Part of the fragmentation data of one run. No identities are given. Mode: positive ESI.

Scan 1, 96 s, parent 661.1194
    m/z (Th)    Abundance
    162.0559           12
    192.0307            8
    202.0177           14
    208.0587           19
    220.0282           13
    264.0197           16
    282.0288           71
    453.0053           11
    453.0628          100
    454.0738           13
    471.0717           43
    472.0349           13
    472.5194            9
    509.0175           15

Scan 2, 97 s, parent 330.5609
    m/z (Th)    Abundance
    148.0464            7
    149.0605           22
    162.0559          100
    163.0570            7
    190.0485           27
    208.0598           39
    220.0283           13
    228.0529            7
    230.0399            7
    254.0358            8
    256.0521           17
    264.0166           17
    282.0253           78
    300.0383           11

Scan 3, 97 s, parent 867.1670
    m/z (Th)    Abundance
    254.0339           13
    264.0206           40
    282.0275           99
    283.0386           16
    300.0404           19
    453.0584          100
    454.0374           17
    454.0685           54
    455.0648           13
    471.0719           70
    637.0291           14
    660.1147           42
    661.1221           18
    662.1080           14

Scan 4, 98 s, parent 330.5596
    m/z (Th)    Abundance
    149.0614           28
    162.0538          100
    163.0586           12
    190.0487           45
    208.0594           50
    220.0325           14
    228.0583           12
    238.0376           15
    254.0335           14
    256.0476           12
    264.0146           12
    282.0308           80
    300.0190           10
    300.0430           22

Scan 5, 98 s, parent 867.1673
    m/z (Th)    Abundance
    202.0189           12
    246.0104           19
    264.0175           48
    265.0203           10
    282.0302           44
    453.0605          100
    454.0638           30
    456.0697           11
    471.0006           12
    471.0732           66
    472.0871           12
    544.0674           12
    660.1149           45
    661.1263           15

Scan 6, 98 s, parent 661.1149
    m/z (Th)    Abundance
    162.0558           11
    192.0339            6
    208.0602           13
    246.0153            7
    252.0241            6
    256.0497            6
    264.0178           15
    265.0145            6
    282.0288           53
    283.0352           10
    300.0412           14
    453.0585          100
    454.0568           14
    471.0703           26

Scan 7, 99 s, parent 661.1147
    m/z (Th)    Abundance
    162.0541           15
    208.0568           21
    256.0435            8
    264.0142           39
    282.0277           32
    300.0410            9
    415.4742           11
    453.0613          100
    454.0647           27
    455.0670           11
    456.0590            7
    471.0718           44
    472.0630            8
    616.5580            7

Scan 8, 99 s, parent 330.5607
    m/z (Th)    Abundance
    149.0610           12
    159.0038           15
    162.0535          100
    181.0523           12
    190.0474           25
    208.0604           29
    220.0278           15
    226.0379           13
    236.0286           23
    238.0350           12
    254.0321           17
    264.0192           46
    282.0276           79
    310.0168           12

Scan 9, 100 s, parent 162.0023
    m/z (Th)    Abundance
     79.0578           24
     97.9916           38
    105.0339           48
    116.0504           25
    116.0760           23
    116.9568           27
    131.9781           26
    134.0622          100
    139.9829           24
    144.0435           97
    147.0149           27
    148.0102           24
    153.0257           31
    159.9930           24

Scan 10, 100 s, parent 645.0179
    m/z (Th)    Abundance
    153.0991           46
    220.0293           64
    266.9606           44
    288.9647           47
    376.1052           44
    414.5063           66
    436.4589           54
    447.9529           44
    474.0319           49
    480.8097           53
    509.0152           46
    539.0104           42
    570.0686           46
    645.0165          100

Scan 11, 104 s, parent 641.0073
    m/z (Th)    Abundance
    182.9896           65
    250.9861           93
    288.8732           63
    394.4019           79
    396.9917           70
    404.4712           77
    440.9393           70
    479.6967           63
    481.2447           58
    500.2128           63
    565.3320           72
    602.0443          100
    636.4906           65
    640.9979           67

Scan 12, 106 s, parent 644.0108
    m/z (Th)    Abundance
    337.1030            5
    397.4526            7
    438.9174            6
    442.8259            7
    446.1931            6
    446.2852            5
    479.2560            5
    511.3929            8
    519.0828            6
    538.2979            6
    553.5033            5
    594.9976            5
    641.0150           10
    644.0165          100

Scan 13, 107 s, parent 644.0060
    m/z (Th)    Abundance
    339.2203           42
    390.0954           56
    391.9702           49
    413.2986           58
    435.0945           47
    464.9770           51
    535.3801           67
    540.0113           44
    542.2144           84
    584.8555           47
    602.0226           51
    602.1699           51
    604.0179          100
    640.9968           87

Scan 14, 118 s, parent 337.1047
    m/z (Th)    Abundance
    120.0824            3
    125.0569            2
    206.1197            4
    207.0609            2
    218.9993            3
    230.1430            2
    235.0237            3
    246.9303            3
    256.9618            4
    280.0700            2
    291.0953            2
    328.1240            3
    330.9915            3
    337.1025          100

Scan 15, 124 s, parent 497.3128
    m/z (Th)    Abundance
    187.1239            9
    192.9005           11
    220.0255           11
    229.0781            9
    244.1067            9
    247.1038            9
    303.1741           13
    352.0656           12
    354.9804           12
    376.0597           10
    387.3900           13
    422.1933           10
    495.1389            9
    497.3119          100

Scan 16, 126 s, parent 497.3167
    m/z (Th)    Abundance
     95.0526           10
    130.1411           12
    240.9488           10
    273.9966           13
    318.8135           10
    331.2505           12
    337.2028           19
    352.2745           10
    367.9294           12
    377.2549           24
    418.9730           11
    431.8834           12
    494.2656           11
    497.3132          100

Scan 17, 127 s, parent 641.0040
    m/z (Th)    Abundance
    174.0834           61
    256.8942           72
    333.1229           78
    384.9113           61
    398.3440           83
    416.4772           86
    430.4437           83
    450.5049           64
    522.9775           81
    531.3907           61
    601.8943           72
    602.0215           89
    635.6078          100
    639.1578           72

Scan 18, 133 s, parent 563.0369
    m/z (Th)    Abundance
    249.1846            6
    271.0411            9
    292.9704            7
    293.0131          100
    294.0174           18
    295.0112           20
    311.0237           10
    328.1019            4
    363.0060            7
    368.1569            4
    436.6950            5
    439.1750            5
    469.5597            4
    481.1551            5

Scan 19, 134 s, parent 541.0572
    m/z (Th)    Abundance
    156.0106           69
    157.0130            5
    195.1014            5
    271.0330          100
    272.0305           21
    273.0317            6
    287.9592            5
    308.0114            5
    359.9646            6
    363.0104            8
    365.0021            5
    383.1721            5
    479.8463            5
    499.5505            7

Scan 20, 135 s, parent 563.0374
    m/z (Th)    Abundance
    261.0955            8
    271.0262            7
    276.9848           10
    293.0136          100
    294.0166           23
    295.0164           12
    308.0673            6
    311.0195           12
    345.0016           17
    357.8879            8
    369.1529            6
    398.1113            7
    471.7675            7
    543.5161            7

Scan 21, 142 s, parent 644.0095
    m/z (Th)    Abundance
    104.0463            9
    130.0922            9
    197.1280            7
    322.7070            7
    331.2069           12
    349.0797            9
    478.8605            8
    495.3147           11
    496.3203            8
    511.0460            9
    602.0265            8
    635.6234            8
    641.0134            9
    644.0106          100

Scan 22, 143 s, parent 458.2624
    m/z (Th)    Abundance
    123.0441           11
    140.0480            7
    206.1167           16
    222.1083           23
    229.1553           11
    251.1449            8
    276.1079            8
    334.0178           10
    351.0872            8
    351.9951            7
    417.0969            8
    434.9025            7
    439.1908           15
    458.2593          100

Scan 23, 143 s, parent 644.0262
    m/z (Th)    Abundance
    248.9904           59
    249.0853           55
    261.0376           59
    331.1657           55
    347.0750           76
    353.9919           55
    430.2039           55
    476.9531           63
    495.2956           74
    519.1464           71
    530.1927           55
    602.0277           69
    627.8821           69
    641.0007          100

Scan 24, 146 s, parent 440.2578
    m/z (Th)    Abundance
    118.0898            8
    213.0878            9
    253.0885            9
    270.0706            8
    310.0088            7
    343.7457            7
    352.6998           11
    369.1042            9
    369.1816            9
    370.1805            9
    411.1212            7
    423.2350           21
    437.2440            8
    440.2531          100

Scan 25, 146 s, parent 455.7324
    m/z (Th)    Abundance
    110.0716           25
    137.0597           32
    159.0791           26
    187.0732           39
    206.1194          100
    222.1190           53
    235.0020           29
    254.0070           26
    292.1989           29
    293.1818           53
    294.1234           26
    294.2159           39
    300.1535           62
    362.7085           52

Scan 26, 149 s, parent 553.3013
    m/z (Th)    Abundance
    100.0753            9
    171.1461           13
    276.1519           13
    280.9731            8
    311.1812            8
    359.9705            8
    374.1748            8
    377.3877            8
    450.6669            8
    454.2202            8
    493.5577           10
    515.2408            8
    542.2821            9
    553.3021          100

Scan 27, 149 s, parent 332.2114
    m/z (Th)    Abundance
     86.0920           23
     87.0982           23
    144.1024           18
    149.0592           76
    167.0236           18
    171.1037           19
    173.1277           84
    174.1350           32
    189.1078           21
    201.1220          100
    255.1178           28
    272.8925           18
    287.1393           18
    327.0049           18

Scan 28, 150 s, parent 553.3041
    m/z (Th)    Abundance
    112.1110           18
    129.1383           10
    180.0593            8
    213.0452            8
    221.0922            9
    225.0586           11
    290.3373           11
    297.1199            8
    331.2119            9
    341.2492           11
    427.7660           12
    437.2054           10
    445.1887           14
    553.3040          100

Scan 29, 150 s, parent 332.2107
    m/z (Th)    Abundance
     85.0084            7
     86.0970           24
    121.1009            8
    148.0413            8
    149.0549           25
    162.0790            8
    171.1031           18
    173.1281           45
    174.1403            9
    201.1232           56
    245.1626            9
    312.7452            8
    315.2096            7
    332.2068          100

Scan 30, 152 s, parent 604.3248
    m/z (Th)    Abundance
     93.0825           16
    150.0910           14
    180.0991           11
    206.1196           69
    277.1997           13
    325.0474           13
    371.0486           12
    486.9625           12
    520.2779           18
    521.2867           16
    532.1075           12
    549.4756           12
    550.2889           27
    604.3256          100

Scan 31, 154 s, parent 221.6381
    m/z (Th)    Abundance
     93.0719            4
    100.0754            8
    107.0220            3
    107.0501          100
    108.0543           10
    120.9799            3
    121.0583            3
    122.0659            4
    127.1204            4
    132.0766            3
    149.0605            5
    198.0120            4
    206.1173           56
    207.1224            4

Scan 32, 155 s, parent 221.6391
    m/z (Th)    Abundance
     95.0483            3
    100.0776            2
    107.0494          100
    108.0522           11
    112.1132            3
    121.0672            6
    148.1039            2
    149.0565            6
    165.9984            2
    205.1342            3
    206.1171           54
    207.1246            8
    219.0190            3

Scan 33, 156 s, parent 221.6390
    m/z (Th)    Abundance
     99.0055            2
    107.0488          100
    108.0519            6
    121.0643            7
    139.1047            2
    149.0574            7
    206.0694            2
    206.1189           40
    207.0273            2
    207.1165            7

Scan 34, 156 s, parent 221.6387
    m/z (Th)    Abundance
     93.0699            8
    106.9742            9
    106.9990            7
    107.0496          100
    108.0501            5
    114.9475            6
    121.0670           14
    124.0713            7
    165.0518            7
    195.0029            7
    199.0748           13
    206.1154           85
    213.0765            6
    219.9766            6

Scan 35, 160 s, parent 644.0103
    m/z (Th)    Abundance
    159.0656            9
    223.9954           10
    362.9688            9
    402.9511           12
    405.2080           10
    435.2274            9
    464.4260           11
    490.0930           10
    523.6099            9
    542.9583            8
    602.0123           10
    622.0506            9
    641.0051           14
    644.0111          100

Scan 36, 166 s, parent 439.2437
    m/z (Th)    Abundance
    119.0454           15
    129.1443           12
    139.1291            9
    147.0442          100
    201.0586           37
    204.1001           56
    246.2087           11
    253.0278           10
    275.1754           17
    291.0664           13
    292.2064           33
    294.2022           13
    323.0905           27
    439.2435           41

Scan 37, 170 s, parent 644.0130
    m/z (Th)    Abundance
     87.0475            8
    126.0533            9
    325.1835            8
    355.9434            8
    398.1024           10
    448.9061           13
    452.3583           10
    484.1102           12
    491.0202           10
    546.3096            9
    607.9796            8
    641.5321           15
    642.3688           12
    644.0101          100

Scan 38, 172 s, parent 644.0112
    m/z (Th)    Abundance
    260.1027           12
    264.0031           13
    318.8508           10
    361.0348           11
    375.9740           12
    405.0016           12
    485.9763           11
    501.1062           11
    557.2800           14
    578.7313           11
    591.8057           12
    600.9054           17
    635.8102           11
    644.0095          100

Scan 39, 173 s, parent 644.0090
    m/z (Th)    Abundance
    252.9236            7
    274.8901            7
    292.0437            6
    315.7487            7
    333.0188            7
    355.8010            6
    428.0338            7
    542.0163            7
    542.6442            8
    547.6335            8
    587.6203            7
    603.5858            8
    641.0052           12
    644.0119          100

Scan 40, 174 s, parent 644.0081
    m/z (Th)    Abundance
    198.1254           12
    317.1224            9
    319.0427            9
    350.9201           10
    380.9404           11
    446.0364           10
    449.8955            9
    477.0864            9
    484.9779            9
    564.5677            9
    582.0923           10
    602.0173           16
    622.0352           12
    644.0095          100

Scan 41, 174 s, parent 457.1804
    m/z (Th)    Abundance
    119.0823            9
    164.0688           11
    179.1214           11
    201.1024            9
    201.1231           11
    228.0784           21
    272.0727           10
    314.0888           29
    315.0868            9
    332.0990          100
    333.0960           26
    346.9471           10
    426.8230           12
    445.3043           13

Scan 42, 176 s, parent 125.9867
    m/z (Th)    Abundance
     84.9600          100
     97.0274           15
    100.9994           11
    102.9691           32
    103.9702            8
    108.0257            8

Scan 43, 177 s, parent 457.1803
    m/z (Th)    Abundance
    122.0305           11
    164.0676           17
    200.0977           13
    263.1651           10
    290.9677           10
    314.0874           17
    332.0998          100
    333.1000           34
    338.9359           12
    344.0189           12
    354.8538           11
    374.0598           10
    444.5298           10
    455.1754           15

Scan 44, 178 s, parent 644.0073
    m/z (Th)    Abundance
    183.1481           13
    242.1598            8
    413.2498           12
    472.9988            8
    546.1158            8
    549.7925           10
    553.2006            8
    565.7294            8
    567.0004            9
    567.3511            8
    602.0050           11
    622.0284           12
    640.9984           11
    644.0098          100

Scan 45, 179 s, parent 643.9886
    m/z (Th)    Abundance
    271.1938           56
    303.1021           48
    316.0301           60
    345.7665           48
    380.9523           52
    422.4420           56
    490.7321           61
    519.0988           61
    531.4841           50
    536.3840          100
    582.0033           61
    602.0151           87
    615.2373           55
    641.3074           53

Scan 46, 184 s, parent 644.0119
    m/z (Th)    Abundance
    211.1007            9
    413.2495            8
    467.5344           11
    469.2039            9
    500.9218           13
    524.6289            8
    564.1515            8
    575.6109            9
    602.0268           11
    609.5850            9
    622.0313           10
    630.1979            9
    641.0051           22
    644.0106          100

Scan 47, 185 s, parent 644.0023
    m/z (Th)    Abundance
    245.1388           49
    258.0087           47
    327.1959           53
    330.9539           75
    331.2095           54
    447.2467           53
    474.8828           54
    550.1145           64
    550.5598           47
    566.7250           51
    582.0168           63
    602.0186          100
    622.0435           56
    641.3311           71

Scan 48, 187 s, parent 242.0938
    m/z (Th)    Abundance
    122.0383            9
    137.0633           14
    156.9420            6
    160.0878            5
    160.9915           10
    178.9982           13
    180.0039            9
    190.9182            9
    197.0111            9
    209.0344            6
    214.0702           19
    216.0288            5
    220.0180            6
    242.0961          100

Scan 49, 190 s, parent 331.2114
    m/z (Th)    Abundance
     82.9480            9
     83.0850           13
    140.9859            8
    149.0612           25
    167.0695           12
    209.1332           10
    233.9537           12
    284.8896           12
    301.0667           13
    312.1734            9
    312.2896            9
    329.1868           10
    329.2364           13
    331.2065          100

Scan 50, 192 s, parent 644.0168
    m/z (Th)    Abundance
    130.0584           76
    264.0051          100
    373.0036           76
    390.2053           80
    437.1427          100
    444.1435           80
    471.2862           73
    504.5993           73
    507.8818           73
    554.0182           88
    567.4030           76
    571.0482           76
    591.8129           80
    615.1826           83

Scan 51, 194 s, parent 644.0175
    m/z (Th)    Abundance
    133.9827            8
    233.0592            8
    254.9288            8
    295.1263            9
    297.1444            9
    309.9778            9
    364.0881            8
    440.4144            8
    443.4135            8
    456.0067            8
    640.9955           10
    641.8455           10
    642.3734            8
    644.0126          100

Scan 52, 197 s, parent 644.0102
    m/z (Th)    Abundance
    145.9680           12
    190.0532           11
    211.1519            9
    291.9121           11
    323.2502           10
    454.2072           10
    496.7178           10
    538.4658           11
    539.1645            9
    539.4199            9
    633.7119           10
    640.8816           11
    641.0266            9
    644.0175          100

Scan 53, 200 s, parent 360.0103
    m/z (Th)    Abundance
     94.0713           54
     99.9837           46
    122.0756           45
    160.1392          100
    161.1378           68
    171.1170           64
    173.1230           96
    201.1272           58
    241.1391           49
    312.9730           49
    331.9449           54
    334.2466           59
    344.2582           58
    345.2607           49

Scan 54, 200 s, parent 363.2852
    m/z (Th)    Abundance
    122.0701           19
    147.1196           14
    155.1224           12
    165.0923           11
    176.1013           11
    206.1512           11
    216.1439           12
    217.1163           11
    273.1980           12
    287.2182           12
    344.2718           34
    345.2473           31
    345.2756           13
    363.2822          100

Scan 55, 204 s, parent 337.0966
    m/z (Th)    Abundance
    122.0434           77
    139.0058           60
    154.0909           55
    209.8980           65
    237.1149           55
    241.1863           77
    245.1026          100
    265.9725           75
    279.1570           70
    279.1967          100
    289.1232           80
    295.1892           58
    304.9017           63
    331.2156           73

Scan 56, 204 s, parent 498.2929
    m/z (Th)    Abundance
     86.0973           14
    197.1008           12
    211.1066           14
    288.1978           18
    312.1740           22
    338.9599           12
    339.1667          100
    340.1679           16
    342.8541           13
    430.4846           12
    466.3928           15
    495.2963           19
    495.7262           12
    498.2931           36

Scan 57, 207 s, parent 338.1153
    m/z (Th)    Abundance
    119.0190           64
    140.0880           62
    186.9252           57
    194.1634           67
    217.8317           69
    221.0495           60
    236.8745           57
    248.0541           83
    248.1237           55
    253.1170          100
    306.0691           71
    319.1921           64
    327.1913           64
    328.2063           88

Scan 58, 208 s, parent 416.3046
    m/z (Th)    Abundance
    120.0838            7
    154.0699            9
    219.1819            9
    267.0245           10
    294.1433           26
    321.0809            8
    332.9537            8
    342.1721            8
    349.2298            8
    380.9062           10
    394.9751            9
    395.4645            8
    402.1505            9
    416.3014          100

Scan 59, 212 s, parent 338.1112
    m/z (Th)    Abundance
     76.8821           18
    147.0433           12
    185.1152           16
    224.0535           11
    241.0499           14
    246.0508           11
    250.8454           12
    286.9622           11
    306.7985           12
    316.9393           12
    329.1198           11
    331.2173           29
    336.2620           16
    338.1102          100

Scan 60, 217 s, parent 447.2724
    m/z (Th)    Abundance
    148.9869            6
    177.1055            8
    195.0426            8
    236.0143            8
    242.8475            6
    250.1516            6
    324.6527            7
    332.0740            7
    367.4450            8
    386.2396            7
    394.1336            7
    412.2910            7
    423.6883            7
    447.2719          100

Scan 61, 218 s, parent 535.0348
    m/z (Th)    Abundance
    183.9518           13
    188.0728           20
    201.9611           25
    293.9552           16
    300.9866           12
    301.9743           17
    302.9867          100
    303.9963           22
    348.9730           30
    447.2512           16
    466.5716           15
    483.2651           28
    496.1823           17
    535.0360           73

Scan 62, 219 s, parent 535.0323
    m/z (Th)    Abundance
     99.9830           11
    188.0741           19
    201.1763           11
    201.9567           18
    202.9618           12
    232.8960           17
    298.1424           11
    302.9899           39
    348.9724           40
    399.1330           11
    478.7373           12
    494.1569           11
    533.0519           14
    535.0353          100

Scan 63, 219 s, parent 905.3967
    m/z (Th)    Abundance
    452.2993            8
    463.0686            7
    523.1068            9
    553.7036            7
    561.0915            6
    590.5673            7
    594.5722            9
    616.9232            8
    630.6107            8
    632.1243            6
    645.4403            7
    767.6160            6
    807.0069            7
    905.3865          100

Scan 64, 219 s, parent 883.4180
    m/z (Th)    Abundance
    201.0572           22
    291.0631           21
    315.1317           21
    323.0899          100
    324.0905           23
    422.1579           27
    423.1671           13
    439.1863           64
    440.1917           39
    617.2540           65
    618.2540           34
    692.9568           14
    740.1035           19
    883.4070           42

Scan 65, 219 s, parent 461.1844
    m/z (Th)    Abundance
    198.0207           10
    211.0246           11
    301.0906           11
    312.0545           11
    339.9615           10
    340.2304           11
    343.1356           11
    353.0585           15
    373.0211           10
    401.1227           10
    411.0825           12
    421.0078           13
    439.4706           16
    461.1795          100

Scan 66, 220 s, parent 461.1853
    m/z (Th)    Abundance
    127.0368            6
    150.0484            8
    159.1144            7
    218.0794            7
    227.1257            7
    237.1403            6
    274.9253            7
    322.9273            7
    323.1401            6
    366.1332            8
    366.9948            6
    367.1200            6
    416.1454            8
    461.1813          100

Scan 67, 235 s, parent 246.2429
    m/z (Th)    Abundance
     88.0752           25
    110.0707            7
    115.0061            6
    173.0056            4
    184.0641            5
    198.9473            7
    203.0272            7
    207.0152            6
    221.0351            5
    228.2355           10
    229.2356            8
    235.0844            6
    246.2456          100

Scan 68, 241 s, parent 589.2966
    m/z (Th)    Abundance
    333.1790           11
    343.1651          100
    344.1716           43
    421.2218            8
    422.2321           11
    462.2027           16
    464.2170           29
    465.2270           21
    466.2363           11
    467.2334           13
    511.2026           13
    542.7972            8
    587.2742           23
    589.2968           27

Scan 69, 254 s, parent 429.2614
    m/z (Th)    Abundance
     86.0970            9
    135.1162            7
    155.0888            8
    172.8869           10
    187.1501            8
    207.0000            9
    212.0084            9
    253.1897            8
    337.0350            9
    344.1202            8
    352.1523            8
    415.3230            7
    419.2533           10
    429.2634          100

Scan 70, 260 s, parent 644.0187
    m/z (Th)    Abundance
    178.0071            7
    233.1169            7
    259.1094            9
    283.2056            7
    300.1212            7
    309.2557            8
    327.0054            7
    351.0856            9
    433.2065            8
    480.9006            7
    550.6495           11
    570.6250            8
    583.0160            7
    644.0128          100

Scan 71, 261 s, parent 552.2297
    m/z (Th)    Abundance
     96.0908            7
    136.9210            9
    395.2244           18
    396.2337            7
    413.2343           70
    414.2383            8
    431.2425           25
    493.1924           29
    494.2041            7
    511.2000           39
    512.2136           14
    529.2159          100
    530.2164           18
    531.2207           10

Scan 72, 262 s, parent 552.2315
    m/z (Th)    Abundance
    331.1649            5
    395.2275           22
    413.2346           41
    414.2371           16
    431.2485           13
    432.2467            5
    449.2484            5
    493.1909           24
    494.1916            6
    511.2037           31
    512.2050            8
    529.2131          100
    530.2226           22
    531.2264            6

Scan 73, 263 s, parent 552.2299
    m/z (Th)    Abundance
    395.2253           15
    396.2322           10
    413.2358           64
    414.2456            9
    431.2511           34
    432.2498           10
    493.1937           23
    495.2002           11
    511.2037           24
    512.2194           14
    529.2112          100
    530.2150           37
    532.2138           10
    547.2170           11

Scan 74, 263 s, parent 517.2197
    m/z (Th)    Abundance
    129.0714            6
    142.9391          100
    160.9489           10
    162.1155            7
    233.1952            7
    309.0238           10
    311.0602            6
    336.9787            7
    447.2906           12
    469.1039            6
    471.1695            7
    483.1734            8
    509.9321            8
    517.2144           51

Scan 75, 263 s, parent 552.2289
    m/z (Th)    Abundance
    251.0923            8
    269.1064           10
    395.2249           19
    396.2288            9
    413.2372           33
    414.2410           17
    431.2446           12
    449.2632            8
    493.1920           30
    511.1998           40
    512.2020            8
    529.2149          100
    530.2205           29
    531.2198           16

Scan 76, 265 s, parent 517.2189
    m/z (Th)    Abundance
    142.9383          100
    147.1191            9
    163.1106            9
    210.1162            9
    306.1105            8
    397.2422           10
    400.1516           10
    420.3468            8
    456.0642           13
    477.2533            8
    485.8365           10
    505.7763            8
    514.3893           12
    517.2178           53

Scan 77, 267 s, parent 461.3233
    m/z (Th)    Abundance
     83.0498            6
    133.0998            6
    177.0603            6
    182.9352            7
    203.1246            6
    239.1439            7
    256.1241            8
    339.1508            6
    343.2049            6
    382.3240            6
    407.2693            5
    427.3710            6
    445.6862            7
    461.3293          100

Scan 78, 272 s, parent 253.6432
    m/z (Th)    Abundance
     81.0718           11
    123.0794            9
    157.0399            9
    168.0643           10
    176.0674           13
    177.0839           11
    197.1298           13
    205.0145            9
    222.1463            9
    224.1243           27
    233.1316           53
    235.1407           10
    235.8317           11
    242.1366          100

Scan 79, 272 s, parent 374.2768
    m/z (Th)    Abundance
    145.1001            6
    159.1167            4
    185.1320            4
    199.1499            6
    213.1629            7
    227.1794            5
    239.1780            9
    245.1532            7
    254.2014            7
    273.1828            4
    337.2547            7
    355.2628          100
    356.2657           33
    374.2774           13

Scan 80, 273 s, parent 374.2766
    m/z (Th)    Abundance
    133.1021            5
    145.1010            7
    159.1160            6
    185.1325            5
    199.1452            4
    213.1644            4
    227.1802            6
    239.1800            9
    245.1535            9
    254.2027            5
    337.2544            4
    355.2625          100
    356.2651           27
    374.2747            8

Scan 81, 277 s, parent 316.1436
    m/z (Th)    Abundance
    124.0759           52
    149.0583          100
    166.0761           10
    167.0791           12
    180.1026           13
    214.0750           12
    222.0393           19
    240.0515           29
    242.0847           10
    258.0633           15
    272.0845           11
    287.0667           11
    301.1622           11
    303.1711           40

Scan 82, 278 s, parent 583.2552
    m/z (Th)    Abundance
    250.0200           13
    253.1353           11
    297.1223           45
    346.1492           11
    388.2279           10
    417.1003           14
    449.0504           13
    451.2199           14
    469.7613           10
    507.2169           12
    554.7043           10
    555.2510           10
    580.3401           10
    583.2484          100

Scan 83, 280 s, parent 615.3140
    m/z (Th)    Abundance
    208.9621           26
    313.1533          100
    314.1569           22
    325.1076           23
    325.1516           55
    383.3364           32
    413.2442           28
    414.2390           34
    431.2532           64
    493.1958           36
    511.2036           59
    512.2092           25
    529.2173           49
    613.3044           23

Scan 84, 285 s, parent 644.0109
    m/z (Th)    Abundance
    283.0884            9
    344.0323            8
    353.1282            8
    357.1486           11
    388.9330            8
    438.2388            9
    490.2065            8
    514.7610            8
    528.9945            9
    549.1584            8
    550.4915           12
    592.1793            9
    610.5710           12
    644.0043          100

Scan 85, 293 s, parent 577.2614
    m/z (Th)    Abundance
    140.0707           11
    335.1567           12
    415.2561           38
    433.2609           14
    447.2336           10
    449.1681           12
    451.2728           21
    495.1949           16
    513.2184          100
    514.2236           22
    514.2438           28
    515.1936           20
    531.2335           30
    532.2333           13

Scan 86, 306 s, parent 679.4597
    m/z (Th)    Abundance
     99.9901            7
    104.0505            9
    121.1061            8
    232.1008            7
    294.8585            9
    325.0762            7
    365.1530           12
    437.1938            7
    457.8136            7
    531.1752            7
    579.0656            7
    583.1359            8
    625.5878            7
    679.4686          100

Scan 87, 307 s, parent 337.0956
    m/z (Th)    Abundance
    176.1526           61
    181.9710           82
    186.8770           58
    213.0403           68
    216.0877           84
    216.9516          100
    233.0706           89
    245.1075           61
    266.1411           58
    280.9842           63
    331.2213           68
    335.1777           58
    335.2075           71
    335.2287           79

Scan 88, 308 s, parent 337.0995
    m/z (Th)    Abundance
     81.0601            3
    161.0613            5
    191.1048            3
    217.1126            5
    238.1214            3
    248.0551            3
    272.9457            3
    280.1469            4
    286.0744            4
    312.7056            3
    315.1660            4
    335.1741            4
    335.2201            5
    337.1037          100

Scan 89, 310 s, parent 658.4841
    m/z (Th)    Abundance
    115.0835           10
    117.0926          100
    175.1343           75
    176.1408            9
    233.1713           22
    310.0547           12
    325.1344           14
    352.9505           11
    356.4165           12
    413.1835           10
    459.1484           11
    514.0963            9
    598.4774           10
    616.9477           10

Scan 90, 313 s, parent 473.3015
    m/z (Th)    Abundance
    175.1096            7
    181.8844            8
    232.9197            7
    236.0898            7
    238.0709           14
    281.1189           18
    337.1753          100
    338.1826           14
    433.5029            9
    449.2562           12
    450.9875            7
    467.2599            7
    469.2723            7
    473.2957           23

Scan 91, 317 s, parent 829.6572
    m/z (Th)    Abundance
    165.0848           12
    201.1601           13
    243.2079           12
    275.2008           17
    339.2675           11
    357.2775          100
    358.2742           27
    375.2918           29
    383.3307           30
    384.3291           25
    401.3492           12
    401.3681           14
    437.3754           12
    438.2658           10

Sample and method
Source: Homo sapiens
Mass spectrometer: impact
Preparation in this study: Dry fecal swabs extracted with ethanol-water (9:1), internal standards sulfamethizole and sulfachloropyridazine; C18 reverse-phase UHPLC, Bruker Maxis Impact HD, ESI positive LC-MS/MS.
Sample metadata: method: C18 reverse phase, ESI positive, Maxis Impact HD; extract: ethanol-water (9:1); clinical group: healthy; time: day 0; material: feces
Title: Malawi Legume Study
Tags: Stool, metabolomics
